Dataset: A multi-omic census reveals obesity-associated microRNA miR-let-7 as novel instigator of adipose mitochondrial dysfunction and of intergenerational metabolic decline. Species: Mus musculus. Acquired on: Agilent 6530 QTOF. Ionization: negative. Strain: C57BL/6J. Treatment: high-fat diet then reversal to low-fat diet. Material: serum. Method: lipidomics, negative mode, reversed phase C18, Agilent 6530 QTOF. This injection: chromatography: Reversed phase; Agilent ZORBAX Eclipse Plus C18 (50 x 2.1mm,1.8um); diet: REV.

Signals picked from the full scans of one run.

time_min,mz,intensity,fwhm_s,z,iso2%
1.44,353.215,5.2e3,6,-,-
1.48,568.357,9.7e3,10,1,11
1.52,473.282,1.4e4,6,1,9
1.53,511.363,4.4e3,6,1,-
1.54,225.186,4.4e4,11,1,-
1.54,307.189,8.1e3,12,1,-
1.56,387.273,3.9e3,6,1,-
1.57,606.376,6.6e3,8,1,-
1.60,248.961,5.9e3,24,-,-
1.62,249.185,1.2e4,6,1,-
1.65,489.277,1.4e4,6,1,-
1.65,297.243,4.6e3,8,1,-
1.68,100.933,5.4e3,23,-,-
1.71,158.975,1.0e4,24,-,-
1.75,341.269,5.2e3,6,1,-
1.80,355.227,7.2e3,6,1,-
1.84,746.383,6.5e3,11,1,14
1.85,664.380,2.9e4,9,1,9
1.85,740.366,8.5e3,9,1,13
1.85,636.348,4.0e3,7,1,-
1.85,558.333,3.9e3,10,1,42
1.85,642.397,3.8e3,6,-,-
1.86,582.378,5.1e5,7,1,7
1.86,413.290,2.1e4,6,1,-
1.86,1105.740,1.7e4,6,1,24
1.86,508.340,7.0e3,8,1,-
1.86,1187.743,4.3e3,6,1,24
1.90,251.201,9.3e3,6,1,-
1.96,480.309,2.7e4,7,1,6
1.97,562.312,4.6e3,7,1,-
2.06,608.393,1.1e4,8,1,10
2.06,499.171,4.3e3,56,1,-
2.11,227.202,2.1e5,6,1,2
2.11,309.204,3.6e4,6,1,-
2.11,391.207,1.1e4,6,1,7
2.12,473.212,4.9e3,7,1,-
2.13,389.289,3.8e3,32,-,-
2.16,463.012,4.6e3,92,-,-
2.25,299.259,3.8e3,7,-,-
2.29,277.217,8.3e4,9,1,-
2.30,359.220,1.1e4,10,1,-
2.35,301.217,1.4e4,7,1,-
2.36,596.392,3.9e3,10,-,-
2.42,389.192,6.2e3,9,1,-
2.42,351.196,4.9e3,7,-,-
2.43,611.426,1.7e4,5,1,-
2.43,493.209,7.6e3,7,1,-
2.43,338.198,6.0e3,8,1,-
2.43,581.229,5.3e3,9,1,-
2.43,687.412,4.1e3,5,1,-
2.43,365.231,3.9e3,8,1,-
2.44,253.218,1.2e6,6,1,-
2.44,335.221,1.8e5,6,1,4
2.44,417.223,5.2e4,6,1,5
2.44,529.423,2.0e4,5,1,9
2.44,499.225,1.6e4,7,1,7
2.44,693.429,7.8e3,5,1,16
2.44,657.216,3.8e3,9,1,-
2.45,465.304,1.5e5,8,1,9
2.45,411.206,9.7e3,6,1,-
2.45,575.212,5.2e3,8,1,-
2.45,550.284,4.2e3,8,1,16
2.45,741.510,3.9e3,5,1,24
2.45,547.307,2.2e4,9,1,12
2.46,415.306,2.8e4,7,1,-
2.47,391.260,4.1e3,8,1,46
2.59,499.169,4.0e3,2,-,-
2.63,241.217,1.7e4,6,1,-
2.63,467.318,7.7e3,6,1,14
2.66,421.157,3.7e3,16,-,-
2.68,499.174,3.9e3,9,-,-
2.69,479.320,1.0e4,5,1,13
2.69,695.311,7.0e3,5,1,13
2.78,607.245,5.2e3,7,1,13
2.78,601.228,4.4e3,6,1,-
2.78,391.247,3.7e3,6,-,-
2.78,279.234,1.4e6,5,1,3
2.78,361.236,2.0e5,5,1,4
2.78,736.519,1.4e5,5,1,17
2.78,443.239,5.5e4,5,1,-
2.78,581.454,2.5e4,4,1,10
2.78,663.457,2.0e4,4,1,17
2.78,525.242,1.6e4,6,1,9
2.78,818.521,9.5e3,6,1,23
2.78,745.460,8.6e3,4,1,15
2.78,739.515,7.3e3,5,-,-
2.78,519.225,5.8e3,7,1,-
2.78,364.214,5.3e3,5,1,-
2.79,491.240,1.3e4,5,1,-
2.79,711.457,9.7e3,5,1,21
2.79,437.222,8.1e3,5,1,-
2.79,377.211,5.0e3,5,1,-
2.79,463.208,4.4e3,6,-,-
2.79,793.460,4.1e3,5,1,-
2.79,573.242,3.8e3,6,1,-
2.80,327.233,3.4e5,5,1,3
2.80,409.236,5.8e4,5,1,5
2.80,629.454,1.8e4,4,1,13
2.80,495.367,5.7e3,6,1,-
2.80,677.453,4.7e3,4,1,-
2.80,283.259,3.9e3,6,1,-
2.81,605.454,1.6e4,4,1,12
2.81,610.408,1.0e4,6,1,11
2.81,687.457,9.0e3,4,1,-
2.82,467.239,1.4e4,5,1,-
2.82,653.454,8.4e3,4,1,16
2.83,303.234,4.2e5,5,1,3
2.83,385.236,6.9e4,5,1,4
2.83,549.243,4.8e3,5,1,-
2.86,762.534,9.0e3,5,1,21
2.87,349.236,4.4e3,6,-,-
2.87,479.372,4.2e3,6,-,-
2.88,267.233,2.6e4,5,1,-
2.88,445.200,1.1e4,18,-,-
2.89,493.335,6.2e3,4,1,-
2.96,339.234,3.7e4,5,1,5
2.97,489.278,5.2e3,36,-,-
2.98,605.406,1.4e4,5,1,-
3.02,329.249,3.7e4,5,1,4
3.02,577.228,8.0e3,6,1,-
3.02,411.251,7.5e3,5,1,-
3.02,255.234,2.1e6,5,1,2
3.02,337.237,3.4e5,5,1,-
3.02,419.239,1.1e5,5,1,4
3.02,615.458,4.0e4,4,1,10
3.02,533.454,3.9e4,4,1,7
3.02,501.242,3.3e4,6,1,6
3.02,697.460,1.8e4,5,1,15
3.02,413.223,1.7e4,5,1,-
3.02,495.225,1.2e4,5,1,-
3.02,353.210,9.8e3,6,1,11
3.02,340.218,9.5e3,3,-,-
3.02,691.443,9.0e3,4,1,14
3.02,391.208,7.6e3,7,1,-
3.02,156.993,6.4e3,225,-,-
3.02,773.447,6.4e3,4,1,-
3.02,609.441,5.2e3,4,1,-
3.02,659.231,5.1e3,7,1,-
3.02,435.213,5.0e3,5,1,24
3.02,893.680,4.3e3,5,1,26
3.02,811.676,4.2e3,4,1,20
3.02,351.224,3.9e3,5,-,-
3.03,583.245,1.1e4,7,1,-
3.03,779.464,8.4e3,5,1,17
3.03,855.452,5.8e3,5,1,-
3.03,367.247,5.0e3,7,1,-
3.03,665.248,3.7e3,8,1,-
3.08,305.248,5.9e4,5,1,4
3.08,387.251,9.8e3,4,1,-
3.10,509.330,5.4e3,4,1,17
3.12,537.379,7.3e3,6,1,12
3.13,588.431,8.6e3,11,1,-
3.17,329.249,5.5e4,5,1,4
3.17,411.252,1.1e4,4,1,-
3.17,633.484,3.7e3,3,1,-
3.20,393.262,6.0e3,7,1,-
3.20,907.482,4.7e3,6,1,-
3.20,546.420,3.9e3,6,1,-
3.21,831.495,9.6e3,6,1,15
3.21,661.471,8.6e3,4,1,16
3.21,495.368,5.4e3,6,1,-
3.21,1202.251,4.1e3,7,1,-
3.22,281.250,3.6e6,5,1,2
3.22,363.252,5.4e5,5,1,3
3.22,445.255,1.4e5,6,1,5
3.22,585.486,8.9e4,5,1,9
3.22,667.489,7.2e4,5,1,11
3.22,749.492,2.6e4,5,1,14
3.22,439.238,1.9e4,5,1,10
3.22,379.226,1.3e4,6,1,17
3.22,521.241,1.2e4,7,1,9
3.22,417.224,1.2e4,6,1,-
3.22,609.261,1.0e4,8,1,11
3.22,889.723,8.1e3,5,1,21
3.22,971.726,8.0e3,5,1,25
3.22,825.479,6.8e3,5,1,17
3.22,461.230,5.7e3,6,1,27
3.22,339.209,5.3e3,6,-,-
3.22,1053.729,5.0e3,5,1,26
3.22,377.236,4.5e3,5,1,-
3.22,965.709,4.3e3,4,1,28
3.22,622.382,3.8e3,6,-,-
3.22,913.499,3.8e3,6,1,21
3.22,527.258,3.5e4,6,1,6
3.22,366.229,1.2e4,5,1,-
3.22,743.475,1.1e4,5,1,16
3.22,603.244,6.8e3,7,1,-
3.22,499.225,5.0e3,6,1,-
3.22,423.269,4.6e3,7,-,-
3.22,1047.713,3.8e3,5,1,-
3.22,1129.715,3.7e3,5,1,31
3.23,387.252,6.6e3,6,1,-
3.24,305.248,2.9e4,5,1,-
3.26,685.246,4.4e3,9,-,-
3.27,119.036,1.4e5,82,1,-
3.31,764.550,4.5e4,5,1,17
3.31,355.265,8.2e3,4,1,-
3.31,846.553,3.9e3,5,1,31
3.36,590.445,2.6e4,8,1,13
3.36,331.264,4.3e4,5,1,-
